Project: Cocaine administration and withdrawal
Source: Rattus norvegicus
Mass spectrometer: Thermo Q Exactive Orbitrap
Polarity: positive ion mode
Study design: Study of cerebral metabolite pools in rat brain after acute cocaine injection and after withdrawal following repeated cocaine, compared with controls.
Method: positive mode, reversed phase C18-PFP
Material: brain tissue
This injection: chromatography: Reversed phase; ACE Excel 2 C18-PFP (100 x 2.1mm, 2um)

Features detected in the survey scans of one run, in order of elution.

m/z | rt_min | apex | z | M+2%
999.6 | 2.91 | 3.2e4 | - | -
928.5 | 2.91 | 3.1e4 | - | -
813.3 | 2.91 | 2.8e4 | - | -
812.2 | 2.91 | 2.8e4 | - | -
902.2 | 2.91 | 2.5e4 | - | -
721.3 | 2.91 | 2.5e4 | - | -
541.3 | 2.91 | 2.4e4 | - | -
567.0 | 2.92 | 1.0e5 | - | -
855.5 | 2.92 | 9.5e4 | - | -
513.9 | 2.92 | 8.8e4 | - | -
615.0 | 2.92 | 7.2e4 | - | -
974.0 | 2.92 | 6.0e4 | - | -
750.0 | 2.92 | 4.9e4 | - | -
561.4 | 2.92 | 4.5e4 | - | -
939.1 | 2.92 | 4.4e4 | - | -
842.5 | 2.92 | 3.8e4 | - | -
933.2 | 2.92 | 3.7e4 | - | -
954.0 | 2.92 | 3.3e4 | - | -
765.4 | 2.92 | 3.2e4 | - | -
982.1 | 2.92 | 3.2e4 | - | -
919.6 | 2.92 | 2.9e4 | - | -
974.5 | 2.92 | 2.5e4 | - | -
968.9 | 2.92 | 2.4e4 | - | -
894.9 | 2.92 | 2.4e4 | - | -
739.7 | 2.92 | 8.7e4 | - | -
748.6 | 2.92 | 8.0e4 | - | -
819.8 | 2.92 | 7.3e4 | - | -
747.7 | 2.92 | 7.2e4 | - | -
142.2 | 2.92 | 7.1e4 | - | -
602.2 | 2.92 | 6.2e4 | - | -
642.6 | 2.92 | 6.0e4 | - | -
690.3 | 2.92 | 6.0e4 | 1 | -
879.8 | 2.92 | 5.7e4 | - | -
705.4 | 2.92 | 5.5e4 | - | -
882.8 | 2.92 | 5.3e4 | - | -
862.2 | 2.92 | 4.2e4 | - | -
714.4 | 2.92 | 4.1e4 | - | -
923.8 | 2.92 | 4.1e4 | 1 | -
950.0 | 2.92 | 3.5e4 | - | -
873.8 | 2.92 | 3.4e4 | - | -
